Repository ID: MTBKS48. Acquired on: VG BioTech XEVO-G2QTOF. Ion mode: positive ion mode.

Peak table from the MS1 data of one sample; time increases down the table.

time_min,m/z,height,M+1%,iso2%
4.24,1361.344,3.2e2,-,-
4.24,339.103,6.9e2,-,-
4.24,317.100,4.9e2,-,-
4.24,531.111,4.4e2,-,-
4.24,813.147,3.2e2,-,-
4.25,680.154,6.4e2,-,-
4.25,1021.231,5.7e2,-,-
4.25,514.109,5.6e2,-,-
4.25,531.119,4.7e2,-,-
4.25,332.120,3.9e2,-,-
4.25,1019.224,3.4e2,-,-
4.25,369.099,7.3e2,-,-
4.25,464.211,5.3e2,-,-
4.25,358.121,4.0e2,-,-
4.25,1074.136,3.7e2,-,-
4.25,562.173,3.4e2,-,-
4.25,633.109,9.0e2,-,-
4.25,547.143,4.9e2,-,-
4.25,987.205,5.0e2,-,-
4.25,679.160,7.9e2,-,-
4.25,545.126,7.1e2,-,-
4.25,514.121,6.1e2,-,-
4.26,545.133,7.3e2,-,-
4.26,369.093,5.4e2,-,-
4.26,514.096,4.3e2,-,-
4.26,240.100,4.0e2,-,-
4.26,392.036,3.5e2,-,-
4.26,163.043,6.3e2,-,-
4.26,527.098,5.2e2,-,-
4.26,574.272,4.2e2,-,-
4.26,392.049,3.8e2,-,-
4.26,441.138,8.0e2,-,-
4.26,813.160,7.0e2,-,-
4.26,275.058,5.7e2,-,-
4.26,665.132,3.4e2,-,-
4.26,1075.158,8.7e2,-,-
4.26,393.080,4.6e2,-,-
4.26,573.258,4.3e2,-,-
4.26,384.111,4.0e2,-,-
4.26,206.054,3.2e2,-,-
4.26,458.109,3.1e2,-,-
4.26,339.069,7.5e2,-,-
4.26,514.116,6.1e2,-,-
4.26,813.135,3.5e2,-,-
4.26,737.098,3.5e2,-,-
4.26,545.145,3.2e2,-,-
4.27,177.047,4.9e2,-,-
4.27,1077.200,3.2e2,-,-
4.27,355.124,3.1e2,-,-
4.27,240.093,4.7e2,-,-
4.27,209.041,4.7e2,-,-
4.27,436.188,5.2e2,-,-
4.27,350.008,3.6e2,-,-
4.27,464.216,8.6e2,25,-
4.27,335.163,5.0e2,-,-
4.27,458.116,4.7e2,-,-
4.27,325.102,3.6e2,-,-
4.27,545.123,4.1e2,-,-
4.28,1179.296,3.9e2,56,-
4.28,649.142,6.5e2,-,-
4.28,469.180,7.6e2,-,-
4.28,436.185,3.4e2,-,-
4.28,518.128,3.5e2,-,-
4.29,379.095,8.7e2,-,-
4.29,335.158,6.0e2,-,-
4.29,391.062,5.0e2,-,-
4.29,275.052,4.7e2,-,-
4.29,573.279,6.7e2,-,-
4.30,386.148,3.8e2,-,-
4.30,1211.316,3.8e2,-,-
4.30,111.022,3.6e2,-,-
4.30,192.048,3.5e2,-,-
4.30,736.076,4.2e2,-,-
4.30,169.979,4.2e2,-,-
4.30,335.168,4.2e2,-,-
4.30,436.038,6.1e2,-,-
4.30,734.083,5.9e2,-,-
4.30,119.050,5.2e2,-,-
4.30,192.040,3.7e2,-,-
4.30,469.175,5.5e2,-,-
4.30,573.268,4.6e2,-,-
4.30,207.137,4.6e2,-,-
4.30,380.045,4.3e2,-,-
4.30,384.122,3.8e2,-,-
4.31,363.073,8.0e2,-,-
4.31,379.100,5.6e2,-,-
4.31,545.130,4.7e2,-,-
4.31,365.174,6.1e2,-,-
4.31,380.052,4.7e2,-,-
4.31,206.057,3.4e2,-,-
4.31,335.161,5.2e2,-,-
4.31,436.030,8.9e2,31,20
4.31,395.003,6.9e2,-,-
4.31,275.056,4.1e2,-,-
4.31,386.142,3.8e2,-,-
4.32,209.044,6.0e2,-,-
4.32,154.990,5.6e2,-,-
4.32,736.093,4.3e2,-,-
4.32,649.133,8.3e2,-,-
4.32,183.970,3.4e2,-,-
